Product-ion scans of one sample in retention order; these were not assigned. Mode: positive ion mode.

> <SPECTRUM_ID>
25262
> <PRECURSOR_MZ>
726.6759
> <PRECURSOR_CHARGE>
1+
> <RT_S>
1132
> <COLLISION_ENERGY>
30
• 120.941 / 32
• 296.294 / 81
• 314.310 / 44
• 410.426 / 32
• 661.154 / 32
• 690.682 / 36
• 708.687 / 100

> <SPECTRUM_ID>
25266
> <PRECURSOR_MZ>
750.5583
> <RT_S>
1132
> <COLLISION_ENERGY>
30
• 88.112 / 100
• 121.025 / 3
• 233.228 / 3
• 336.065 / 3

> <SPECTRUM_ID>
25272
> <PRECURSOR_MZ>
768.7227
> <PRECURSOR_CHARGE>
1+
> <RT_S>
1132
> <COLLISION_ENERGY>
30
• 88.112 / 100
• 143.970 / 3
• 337.995 / 3

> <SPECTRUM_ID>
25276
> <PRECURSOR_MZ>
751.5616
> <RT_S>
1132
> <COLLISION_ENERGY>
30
• 80.952 / 5
• 88.112 / 100
• 89.116 / 6
• 103.950 / 6
• 215.140 / 5
• 394.189 / 8

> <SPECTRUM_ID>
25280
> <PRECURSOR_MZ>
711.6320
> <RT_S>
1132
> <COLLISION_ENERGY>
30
• 83.371 / 83
• 93.146 / 95
• 104.993 / 98
• 176.459 / 85
• 266.874 / 92
• 282.611 / 100

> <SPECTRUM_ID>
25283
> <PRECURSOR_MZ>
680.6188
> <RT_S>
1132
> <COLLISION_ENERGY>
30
• 81.070 / 62
• 88.112 / 71
• 95.086 / 45
• 109.101 / 70
• 120.933 / 32
• 128.166 / 32
• 161.135 / 31
• 250.247 / 36
• 267.210 / 41
• 285.222 / 100
• 303.232 / 97
• 337.276 / 33
• 495.265 / 65

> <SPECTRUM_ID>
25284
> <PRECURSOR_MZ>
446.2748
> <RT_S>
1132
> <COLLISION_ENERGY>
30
• 88.112 / 100
• 102.128 / 45
• 129.962 / 18
• 305.213 / 15

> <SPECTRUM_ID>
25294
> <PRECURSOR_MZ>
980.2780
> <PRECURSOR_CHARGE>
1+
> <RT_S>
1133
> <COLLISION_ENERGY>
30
• 149.045 / 68
• 167.055 / 19
• 221.084 / 72
• 225.043 / 56
• 239.095 / 49
• 281.051 / 63
• 285.010 / 24
• 299.062 / 100
• 341.018 / 56
• 344.976 / 15
• 355.070 / 90
• 359.028 / 91
• 415.036 / 36
• 429.088 / 41

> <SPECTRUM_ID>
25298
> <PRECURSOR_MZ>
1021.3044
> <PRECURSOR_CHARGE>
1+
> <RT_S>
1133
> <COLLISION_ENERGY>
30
• 144.981 / 92
• 314.938 / 85
• 387.140 / 87
• 570.588 / 100
• 721.761 / 91
• 908.699 / 92

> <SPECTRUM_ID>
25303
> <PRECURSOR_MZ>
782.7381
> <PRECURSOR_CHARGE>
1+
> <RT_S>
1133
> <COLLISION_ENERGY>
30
• 86.943 / 14
• 102.128 / 100
• 184.074 / 22
• 266.905 / 16
• 568.853 / 16

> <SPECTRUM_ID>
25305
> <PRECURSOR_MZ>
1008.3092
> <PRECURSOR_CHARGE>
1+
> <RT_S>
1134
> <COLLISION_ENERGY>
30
• 113.498 / 79
• 146.794 / 94
• 294.280 / 100
• 300.863 / 80

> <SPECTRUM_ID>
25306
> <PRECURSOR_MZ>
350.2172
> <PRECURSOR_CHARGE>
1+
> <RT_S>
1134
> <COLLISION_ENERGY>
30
• 53.670 / 91
• 74.940 / 76
• 168.321 / 100
• 173.430 / 92
• 188.234 / 83
• 196.767 / 84
• 245.424 / 83

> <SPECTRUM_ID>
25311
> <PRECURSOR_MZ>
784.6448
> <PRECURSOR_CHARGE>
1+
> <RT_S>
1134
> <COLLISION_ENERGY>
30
• 91.054 / 54
• 92.039 / 44
• 95.086 / 59
• 121.101 / 65
• 161.133 / 60
• 184.073 / 74
• 317.281 / 48
• 405.400 / 47
• 465.395 / 100
• 546.531 / 49
• 555.441 / 56

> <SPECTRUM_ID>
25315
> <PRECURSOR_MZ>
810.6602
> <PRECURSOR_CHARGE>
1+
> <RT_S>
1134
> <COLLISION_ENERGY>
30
• 122.920 / 42
• 184.074 / 87
• 283.979 / 39
• 394.307 / 47
• 491.411 / 100
• 554.162 / 48

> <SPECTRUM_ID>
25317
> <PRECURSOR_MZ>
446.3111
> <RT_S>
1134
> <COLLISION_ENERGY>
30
• 64.527 / 13
• 65.816 / 14
• 88.112 / 100
• 102.128 / 29
• 413.827 / 15

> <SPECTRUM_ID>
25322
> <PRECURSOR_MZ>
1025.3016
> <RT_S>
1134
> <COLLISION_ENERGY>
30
• 294.899 / 100
• 320.077 / 92
• 335.663 / 93
• 805.685 / 79

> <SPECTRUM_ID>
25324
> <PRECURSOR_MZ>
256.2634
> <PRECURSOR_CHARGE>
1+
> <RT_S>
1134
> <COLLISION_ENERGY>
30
• 83.046 / 12
• 113.017 / 12
• 194.010 / 19
• 256.263 / 100

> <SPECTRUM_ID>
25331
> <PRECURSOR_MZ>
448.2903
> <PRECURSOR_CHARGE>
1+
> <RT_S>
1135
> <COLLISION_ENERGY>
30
• 61.205 / 11
• 74.097 / 13
• 88.112 / 100
• 102.128 / 18
• 217.699 / 10

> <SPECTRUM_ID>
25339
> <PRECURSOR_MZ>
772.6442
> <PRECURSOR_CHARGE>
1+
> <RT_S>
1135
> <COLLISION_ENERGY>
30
• 81.070 / 46
• 83.086 / 32
• 93.070 / 38
• 95.085 / 36
• 107.085 / 45
• 109.101 / 30
• 121.102 / 100
• 135.117 / 43
• 149.132 / 45
• 184.073 / 51
• 505.428 / 92
• 515.410 / 65
• 529.420 / 38
• 543.449 / 33

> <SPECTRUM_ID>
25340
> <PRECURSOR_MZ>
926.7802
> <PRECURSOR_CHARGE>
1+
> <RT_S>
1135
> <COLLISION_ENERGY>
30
• 264.609 / 80
• 347.434 / 90
• 587.504 / 100

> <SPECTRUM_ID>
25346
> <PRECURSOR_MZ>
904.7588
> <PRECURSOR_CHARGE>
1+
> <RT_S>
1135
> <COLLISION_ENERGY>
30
• 95.085 / 100
• 121.101 / 70
• 184.074 / 83
• 254.288 / 68
• 263.976 / 74
• 293.209 / 76

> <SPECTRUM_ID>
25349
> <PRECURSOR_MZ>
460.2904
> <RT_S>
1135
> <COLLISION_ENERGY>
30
• 79.976 / 29
• 88.112 / 100
• 102.128 / 54
• 119.086 / 75
• 135.081 / 26
• 146.142 / 27
• 159.065 / 87
• 301.096 / 28
• 306.128 / 34
• 383.315 / 65
• 410.834 / 28

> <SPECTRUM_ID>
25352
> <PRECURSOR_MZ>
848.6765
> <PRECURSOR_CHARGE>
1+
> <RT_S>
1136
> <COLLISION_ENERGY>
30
• 95.086 / 53
• 105.070 / 51
• 119.086 / 50
• 121.101 / 58
• 135.117 / 62
• 184.074 / 90
• 187.971 / 46
• 589.514 / 100
• 658.169 / 46

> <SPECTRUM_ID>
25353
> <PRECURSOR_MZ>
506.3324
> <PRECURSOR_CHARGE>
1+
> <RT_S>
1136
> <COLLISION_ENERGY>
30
• 59.060 / 21
• 88.112 / 100
• 97.065 / 22
• 359.865 / 20

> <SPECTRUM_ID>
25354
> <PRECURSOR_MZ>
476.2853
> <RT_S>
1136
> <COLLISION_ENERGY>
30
• 59.060 / 39
• 88.112 / 100
• 99.045 / 24
• 102.128 / 30

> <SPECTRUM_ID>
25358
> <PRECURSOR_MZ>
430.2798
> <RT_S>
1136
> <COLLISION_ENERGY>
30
• 88.112 / 100
• 102.128 / 25
• 225.032 / 21
• 282.726 / 20
• 304.695 / 20

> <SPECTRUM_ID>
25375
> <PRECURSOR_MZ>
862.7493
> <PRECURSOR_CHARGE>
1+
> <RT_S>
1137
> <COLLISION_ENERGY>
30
• 132.953 / 40
• 184.074 / 100
• 257.546 / 49
• 825.444 / 43

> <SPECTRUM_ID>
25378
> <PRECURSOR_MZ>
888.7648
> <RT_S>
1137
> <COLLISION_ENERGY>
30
• 95.085 / 89
• 105.070 / 77
• 107.086 / 67
• 109.101 / 100
• 119.085 / 55
• 121.101 / 77
• 129.071 / 58
• 131.085 / 97
• 173.132 / 65
• 201.163 / 68
• 202.168 / 60
• 283.227 / 61
• 549.487 / 71
• 804.465 / 55

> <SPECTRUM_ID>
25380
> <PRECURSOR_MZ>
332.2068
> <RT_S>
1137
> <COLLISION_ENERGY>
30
• 69.077 / 41
• 80.018 / 37
• 88.112 / 100
• 196.986 / 43
• 210.758 / 50

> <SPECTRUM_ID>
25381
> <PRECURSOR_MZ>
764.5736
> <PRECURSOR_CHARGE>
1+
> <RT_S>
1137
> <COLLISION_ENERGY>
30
• 92.967 / 5
• 100.638 / 5
• 102.128 / 100
• 105.807 / 5
• 114.183 / 6
• 585.748 / 6

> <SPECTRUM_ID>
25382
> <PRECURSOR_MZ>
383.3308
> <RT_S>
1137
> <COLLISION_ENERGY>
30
• 88.112 / 21
• 247.242 / 18
• 279.889 / 15
• 383.332 / 100

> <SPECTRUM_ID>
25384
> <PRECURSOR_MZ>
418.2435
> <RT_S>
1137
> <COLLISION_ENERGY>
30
• 74.096 / 33
• 88.112 / 100
• 249.018 / 26
• 372.105 / 20

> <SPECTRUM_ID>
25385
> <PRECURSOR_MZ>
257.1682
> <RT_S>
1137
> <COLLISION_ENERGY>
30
• 56.205 / 17
• 60.139 / 15
• 65.973 / 15
• 73.334 / 15
• 73.416 / 15
• 82.622 / 16
• 87.797 / 17
• 110.400 / 17
• 257.168 / 100

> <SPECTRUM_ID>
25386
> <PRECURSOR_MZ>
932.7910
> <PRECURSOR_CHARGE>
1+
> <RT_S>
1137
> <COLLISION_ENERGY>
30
• 136.545 / 88
• 246.224 / 91
• 770.612 / 100

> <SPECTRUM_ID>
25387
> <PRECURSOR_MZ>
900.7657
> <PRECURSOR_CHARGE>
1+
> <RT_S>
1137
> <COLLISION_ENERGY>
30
• 95.086 / 84
• 96.067 / 69
• 295.126 / 67
• 368.029 / 63
• 385.038 / 59
• 563.505 / 100

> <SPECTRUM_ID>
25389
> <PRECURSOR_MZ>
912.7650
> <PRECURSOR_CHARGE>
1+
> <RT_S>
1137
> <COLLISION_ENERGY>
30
• 105.070 / 71
• 109.101 / 51
• 117.070 / 61
• 119.085 / 59
• 121.101 / 60
• 131.086 / 71
• 133.102 / 44
• 135.117 / 63
• 153.870 / 52
• 184.074 / 43
• 206.923 / 48
• 593.453 / 58
• 599.506 / 100
• 683.794 / 47

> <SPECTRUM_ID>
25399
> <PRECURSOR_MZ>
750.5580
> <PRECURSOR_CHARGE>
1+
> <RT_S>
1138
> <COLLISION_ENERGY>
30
• 88.112 / 100
• 185.516 / 3
• 194.910 / 4
• 275.446 / 3

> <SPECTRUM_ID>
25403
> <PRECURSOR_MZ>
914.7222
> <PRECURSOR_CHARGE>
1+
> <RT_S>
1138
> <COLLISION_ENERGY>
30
• 130.735 / 100
• 201.165 / 87

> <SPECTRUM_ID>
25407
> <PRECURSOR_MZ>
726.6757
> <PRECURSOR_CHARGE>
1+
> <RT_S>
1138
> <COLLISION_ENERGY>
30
• 88.112 / 100
• 108.869 / 49
• 197.877 / 51
• 486.099 / 61
• 619.406 / 56

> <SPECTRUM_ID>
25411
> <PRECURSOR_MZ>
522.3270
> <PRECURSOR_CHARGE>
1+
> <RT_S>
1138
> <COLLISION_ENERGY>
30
• 68.119 / 32
• 77.529 / 28
• 88.112 / 100
• 102.127 / 44
• 186.529 / 42

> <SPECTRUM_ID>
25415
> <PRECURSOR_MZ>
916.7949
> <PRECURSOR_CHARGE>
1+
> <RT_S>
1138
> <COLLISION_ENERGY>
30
• 207.173 / 85
• 561.829 / 95
• 717.985 / 100

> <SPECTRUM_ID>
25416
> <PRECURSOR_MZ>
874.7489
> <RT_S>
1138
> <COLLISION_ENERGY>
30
• 92.102 / 27
• 105.093 / 25
• 119.086 / 23
• 184.074 / 100
• 371.909 / 28
• 384.964 / 24

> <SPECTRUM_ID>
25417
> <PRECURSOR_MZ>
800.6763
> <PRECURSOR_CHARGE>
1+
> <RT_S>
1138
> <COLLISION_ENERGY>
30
• 184.073 / 100
• 221.120 / 23
• 420.870 / 21
• 710.940 / 21

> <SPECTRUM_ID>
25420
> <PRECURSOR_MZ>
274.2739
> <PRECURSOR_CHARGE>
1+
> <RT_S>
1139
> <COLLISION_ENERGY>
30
• 136.932 / 14
• 239.128 / 15
• 252.266 / 13
• 274.275 / 100

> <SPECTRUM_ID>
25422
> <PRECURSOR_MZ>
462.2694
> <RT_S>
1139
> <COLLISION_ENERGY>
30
• 56.118 / 27
• 67.764 / 19
• 88.112 / 100
• 102.128 / 54
• 121.812 / 21
• 139.567 / 22
• 222.228 / 20
• 249.670 / 19
• 392.587 / 21

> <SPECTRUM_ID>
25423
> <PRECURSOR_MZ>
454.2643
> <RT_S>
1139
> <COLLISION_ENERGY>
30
• 88.111 / 100
• 418.652 / 81
• 450.671 / 71

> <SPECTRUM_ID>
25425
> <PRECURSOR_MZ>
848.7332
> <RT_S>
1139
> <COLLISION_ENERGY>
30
• 91.054 / 63
• 93.070 / 93
• 95.085 / 97
• 97.101 / 72
• 107.086 / 82
• 109.102 / 71
• 119.086 / 62
• 135.118 / 80
• 184.074 / 100
• 267.208 / 58
• 320.316 / 61
• 335.262 / 61
• 504.130 / 62
• 561.492 / 58

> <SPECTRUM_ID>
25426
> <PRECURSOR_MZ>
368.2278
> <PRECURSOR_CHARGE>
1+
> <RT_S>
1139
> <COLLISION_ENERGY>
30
• 138.069 / 95
• 156.485 / 100
• 280.664 / 100

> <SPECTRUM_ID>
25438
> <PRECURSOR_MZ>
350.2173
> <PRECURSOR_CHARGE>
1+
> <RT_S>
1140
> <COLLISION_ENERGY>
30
• 51.095 / 100
• 175.980 / 97
• 250.010 / 99

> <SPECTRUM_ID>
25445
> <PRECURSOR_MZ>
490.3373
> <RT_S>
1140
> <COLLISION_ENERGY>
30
• 74.096 / 22
• 88.112 / 100
• 134.930 / 16
• 175.119 / 16

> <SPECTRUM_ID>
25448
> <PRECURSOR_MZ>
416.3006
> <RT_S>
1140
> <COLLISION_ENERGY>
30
• 82.009 / 14
• 88.112 / 100
• 102.128 / 17
• 157.948 / 14

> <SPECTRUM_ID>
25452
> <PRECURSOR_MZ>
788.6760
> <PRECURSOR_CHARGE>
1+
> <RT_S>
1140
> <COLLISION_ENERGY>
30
• 100.098 / 38
• 184.074 / 100
• 282.158 / 39
• 367.267 / 36
• 557.596 / 37
• 743.782 / 37

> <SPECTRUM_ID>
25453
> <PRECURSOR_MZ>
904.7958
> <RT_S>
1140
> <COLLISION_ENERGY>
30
• 95.086 / 39
• 255.916 / 34
• 293.212 / 100
• 310.165 / 34
• 325.277 / 42

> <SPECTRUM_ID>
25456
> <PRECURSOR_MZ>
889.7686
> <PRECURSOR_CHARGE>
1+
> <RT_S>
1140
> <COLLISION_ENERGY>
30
• 384.549 / 94
• 433.869 / 100
• 577.792 / 100

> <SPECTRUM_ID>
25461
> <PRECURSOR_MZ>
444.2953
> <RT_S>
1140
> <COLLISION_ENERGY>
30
• 57.987 / 19
• 78.658 / 20
• 88.112 / 100
• 102.128 / 30
• 122.200 / 19
• 202.555 / 20

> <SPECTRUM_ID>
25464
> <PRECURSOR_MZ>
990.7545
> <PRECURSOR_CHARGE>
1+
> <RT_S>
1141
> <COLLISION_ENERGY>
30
• 151.843 / 100
• 152.409 / 84

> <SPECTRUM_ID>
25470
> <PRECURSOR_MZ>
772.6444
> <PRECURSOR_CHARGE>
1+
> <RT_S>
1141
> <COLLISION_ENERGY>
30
• 81.070 / 41
• 121.101 / 35
• 123.116 / 47
• 184.074 / 100
• 219.057 / 35
• 453.395 / 36
• 507.440 / 35

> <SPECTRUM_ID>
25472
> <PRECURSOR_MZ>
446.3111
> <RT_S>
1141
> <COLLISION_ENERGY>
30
• 59.035 / 12
• 88.112 / 100
• 102.128 / 32
• 207.864 / 11

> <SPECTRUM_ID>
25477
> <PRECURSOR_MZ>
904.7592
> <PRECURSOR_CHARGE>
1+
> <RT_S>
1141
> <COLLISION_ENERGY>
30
• 100.610 / 82
• 137.062 / 79
• 277.533 / 76
• 293.212 / 100

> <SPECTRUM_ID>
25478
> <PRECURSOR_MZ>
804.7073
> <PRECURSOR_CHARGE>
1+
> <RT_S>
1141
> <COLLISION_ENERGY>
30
• 88.112 / 100
• 164.886 / 24
• 184.074 / 62
• 308.296 / 24
• 434.830 / 24
• 663.624 / 39

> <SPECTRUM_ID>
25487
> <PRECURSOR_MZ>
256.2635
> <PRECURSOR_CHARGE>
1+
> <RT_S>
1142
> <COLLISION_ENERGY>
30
• 51.586 / 15
• 88.400 / 18
• 107.795 / 17
• 137.152 / 17
• 256.263 / 100

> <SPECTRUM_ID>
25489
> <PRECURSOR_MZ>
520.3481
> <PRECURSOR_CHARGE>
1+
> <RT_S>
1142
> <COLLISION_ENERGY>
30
• 64.988 / 27
• 85.913 / 25
• 88.112 / 100
• 102.128 / 63

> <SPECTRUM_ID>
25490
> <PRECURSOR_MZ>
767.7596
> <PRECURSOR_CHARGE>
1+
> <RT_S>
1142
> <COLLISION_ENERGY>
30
• 88.112 / 100
• 118.123 / 24
• 167.901 / 21
• 184.073 / 21

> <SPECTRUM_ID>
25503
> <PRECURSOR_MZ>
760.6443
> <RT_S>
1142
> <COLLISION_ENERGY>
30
• 81.070 / 45
• 95.086 / 99
• 107.086 / 36
• 109.101 / 38
• 119.086 / 33
• 121.101 / 63
• 123.117 / 66
• 133.086 / 39
• 149.133 / 37
• 184.073 / 54
• 437.361 / 40
• 465.394 / 100
• 517.427 / 54
• 519.443 / 43

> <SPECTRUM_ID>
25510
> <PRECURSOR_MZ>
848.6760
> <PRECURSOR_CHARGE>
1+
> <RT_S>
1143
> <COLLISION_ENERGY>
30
• 91.054 / 76
• 93.069 / 57
• 95.085 / 56
• 119.086 / 71
• 121.101 / 77
• 184.073 / 100
• 204.990 / 52
• 589.508 / 74

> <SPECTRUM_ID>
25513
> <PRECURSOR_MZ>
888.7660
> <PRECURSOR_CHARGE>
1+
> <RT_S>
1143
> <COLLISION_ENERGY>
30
• 95.086 / 72
• 107.086 / 71
• 121.101 / 60
• 133.101 / 54
• 161.131 / 63
• 184.074 / 72
• 261.221 / 79
• 359.289 / 55
• 575.505 / 100
• 585.489 / 81
• 622.217 / 58
• 721.830 / 66
• 721.994 / 56

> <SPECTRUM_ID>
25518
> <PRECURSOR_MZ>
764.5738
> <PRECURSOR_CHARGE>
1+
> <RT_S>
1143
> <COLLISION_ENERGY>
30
• 102.127 / 100
• 156.130 / 5
• 184.073 / 5
• 378.102 / 4
• 441.978 / 4
• 492.462 / 5
• 637.164 / 4

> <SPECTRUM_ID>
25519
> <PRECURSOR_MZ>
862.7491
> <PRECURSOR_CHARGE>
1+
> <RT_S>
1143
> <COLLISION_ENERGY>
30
• 95.086 / 98
• 433.355 / 61
• 559.475 / 100
• 575.507 / 95

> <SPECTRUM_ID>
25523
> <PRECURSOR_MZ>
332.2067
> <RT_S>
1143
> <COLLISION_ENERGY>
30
• 58.917 / 35
• 70.983 / 39
• 88.112 / 100
• 101.050 / 30
• 234.125 / 37

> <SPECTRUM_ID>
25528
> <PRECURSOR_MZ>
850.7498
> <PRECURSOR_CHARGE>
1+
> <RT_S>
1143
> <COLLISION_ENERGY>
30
• 132.168 / 65
• 178.854 / 78
• 184.073 / 100
• 539.722 / 84
• 595.105 / 79

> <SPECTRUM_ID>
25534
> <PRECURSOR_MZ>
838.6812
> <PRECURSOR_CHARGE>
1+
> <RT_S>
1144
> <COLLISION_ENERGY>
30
• 95.085 / 89
• 102.896 / 65
• 184.075 / 100
• 534.812 / 73

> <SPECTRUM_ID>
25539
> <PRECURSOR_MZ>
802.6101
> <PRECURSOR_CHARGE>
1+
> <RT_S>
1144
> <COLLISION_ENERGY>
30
• 184.073 / 13
• 240.747 / 3
• 310.309 / 3
• 486.480 / 3
• 609.004 / 3
• 802.610 / 100

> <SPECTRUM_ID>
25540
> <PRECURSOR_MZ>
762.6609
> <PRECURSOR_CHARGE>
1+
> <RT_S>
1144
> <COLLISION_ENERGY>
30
• 102.127 / 100
• 191.348 / 8
• 246.619 / 8
• 438.398 / 7

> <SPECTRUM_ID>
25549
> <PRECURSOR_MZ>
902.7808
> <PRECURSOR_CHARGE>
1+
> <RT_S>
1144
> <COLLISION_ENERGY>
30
• 180.018 / 43
• 184.073 / 52
• 586.507 / 37
• 587.504 / 100
• 599.502 / 76
• 848.516 / 47

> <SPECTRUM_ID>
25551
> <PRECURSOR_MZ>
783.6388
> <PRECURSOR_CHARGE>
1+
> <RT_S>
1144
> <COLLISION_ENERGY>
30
• 95.086 / 16
• 182.081 / 100
• 183.084 / 61
• 184.072 / 15
• 261.810 / 11
• 783.636 / 33

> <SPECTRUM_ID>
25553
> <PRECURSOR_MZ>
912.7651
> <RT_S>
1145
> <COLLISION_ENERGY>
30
• 109.101 / 89
• 117.070 / 73
• 119.085 / 76
• 121.101 / 68
• 131.086 / 91
• 133.101 / 63
• 145.101 / 70
• 159.117 / 63
• 161.132 / 52
• 171.117 / 54
• 184.073 / 58
• 201.164 / 84
• 309.242 / 100
• 593.457 / 99

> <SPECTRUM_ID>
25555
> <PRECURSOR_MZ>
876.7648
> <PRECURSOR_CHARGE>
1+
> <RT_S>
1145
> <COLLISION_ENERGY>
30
• 95.085 / 100
• 121.101 / 57
• 124.901 / 49
• 147.113 / 58
• 184.073 / 96
• 268.827 / 50
• 468.567 / 54
• 472.295 / 56
• 573.485 / 75
• 587.504 / 77

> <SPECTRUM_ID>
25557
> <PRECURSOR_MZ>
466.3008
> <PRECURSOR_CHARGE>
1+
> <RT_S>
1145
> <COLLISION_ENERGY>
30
• 52.532 / 34
• 56.274 / 36
• 74.096 / 37
• 76.824 / 33
• 88.112 / 100
• 89.799 / 33
• 108.346 / 35
• 391.306 / 32

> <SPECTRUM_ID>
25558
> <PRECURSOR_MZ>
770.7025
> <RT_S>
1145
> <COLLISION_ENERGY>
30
• 88.112 / 75
• 113.060 / 100
• 170.036 / 42
• 173.081 / 45

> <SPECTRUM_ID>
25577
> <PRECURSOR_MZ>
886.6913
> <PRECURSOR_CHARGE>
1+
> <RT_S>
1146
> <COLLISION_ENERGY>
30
• 97.101 / 43
• 105.070 / 40
• 126.876 / 35
• 131.086 / 82
• 146.810 / 36
• 184.074 / 100
• 319.216 / 35
• 810.024 / 41

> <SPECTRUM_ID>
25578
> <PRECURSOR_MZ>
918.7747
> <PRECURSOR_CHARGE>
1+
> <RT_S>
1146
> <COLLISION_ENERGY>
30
• 277.213 / 100
• 542.836 / 69
• 608.756 / 77
• 685.456 / 59

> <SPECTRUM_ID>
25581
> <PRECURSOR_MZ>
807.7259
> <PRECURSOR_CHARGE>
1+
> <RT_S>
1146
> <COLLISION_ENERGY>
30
• 102.127 / 74
• 184.073 / 100
• 379.210 / 38
• 643.163 / 47
• 663.832 / 37
• 760.972 / 37

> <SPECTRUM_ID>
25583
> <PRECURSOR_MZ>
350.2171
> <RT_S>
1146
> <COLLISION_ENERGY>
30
• 121.663 / 100
• 156.964 / 95
• 244.022 / 93

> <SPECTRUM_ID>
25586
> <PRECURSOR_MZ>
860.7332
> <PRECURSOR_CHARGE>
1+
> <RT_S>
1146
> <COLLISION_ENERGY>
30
• 95.086 / 18
• 108.246 / 16
• 154.361 / 18
• 184.073 / 100
• 286.611 / 17

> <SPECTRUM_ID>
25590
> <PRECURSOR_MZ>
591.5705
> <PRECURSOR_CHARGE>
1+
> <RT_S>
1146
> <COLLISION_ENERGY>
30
• 71.086 / 61
• 85.101 / 71
• 88.112 / 100
• 102.128 / 56
• 591.570 / 40

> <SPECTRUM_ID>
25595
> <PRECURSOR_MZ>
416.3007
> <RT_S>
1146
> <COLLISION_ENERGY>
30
• 74.096 / 13
• 88.112 / 100
• 102.128 / 26
• 119.086 / 13

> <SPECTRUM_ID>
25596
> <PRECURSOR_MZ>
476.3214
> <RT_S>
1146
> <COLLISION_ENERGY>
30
• 88.112 / 100
• 102.128 / 38
• 329.494 / 12

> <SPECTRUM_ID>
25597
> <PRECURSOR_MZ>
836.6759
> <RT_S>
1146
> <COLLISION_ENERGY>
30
• 97.102 / 57
• 109.101 / 74
• 119.085 / 54
• 121.103 / 53
• 123.117 / 65
• 131.086 / 72
• 184.073 / 88
• 517.428 / 100

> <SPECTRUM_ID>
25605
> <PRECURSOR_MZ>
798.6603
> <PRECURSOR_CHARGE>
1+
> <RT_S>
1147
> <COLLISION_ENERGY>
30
• 91.054 / 41
• 95.085 / 66
• 107.085 / 39
• 119.085 / 52
• 121.101 / 44
• 133.102 / 37
• 149.134 / 38
• 161.132 / 56
• 184.073 / 76
• 297.247 / 36
• 505.425 / 100
• 541.429 / 49
• 555.449 / 66
• 603.551 / 35

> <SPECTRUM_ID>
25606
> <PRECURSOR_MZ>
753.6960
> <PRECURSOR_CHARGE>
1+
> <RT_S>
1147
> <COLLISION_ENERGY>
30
• 88.113 / 23
• 113.060 / 100
• 173.081 / 30
• 184.074 / 37
• 223.004 / 13
• 295.164 / 15

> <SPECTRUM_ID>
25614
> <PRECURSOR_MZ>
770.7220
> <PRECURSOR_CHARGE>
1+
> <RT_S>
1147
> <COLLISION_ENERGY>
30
• 88.112 / 100
• 113.059 / 93
• 142.056 / 45
• 170.194 / 41
• 184.073 / 69
• 195.789 / 45
• 327.264 / 46
• 554.165 / 46
• 702.723 / 53

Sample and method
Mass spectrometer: Thermo Orbitrap ID-X Tribrid
Study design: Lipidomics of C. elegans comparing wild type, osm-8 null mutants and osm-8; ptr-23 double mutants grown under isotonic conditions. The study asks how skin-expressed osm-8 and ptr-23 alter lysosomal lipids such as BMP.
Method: positive mode lipidomics, C18
Run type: pooled QC
Sample: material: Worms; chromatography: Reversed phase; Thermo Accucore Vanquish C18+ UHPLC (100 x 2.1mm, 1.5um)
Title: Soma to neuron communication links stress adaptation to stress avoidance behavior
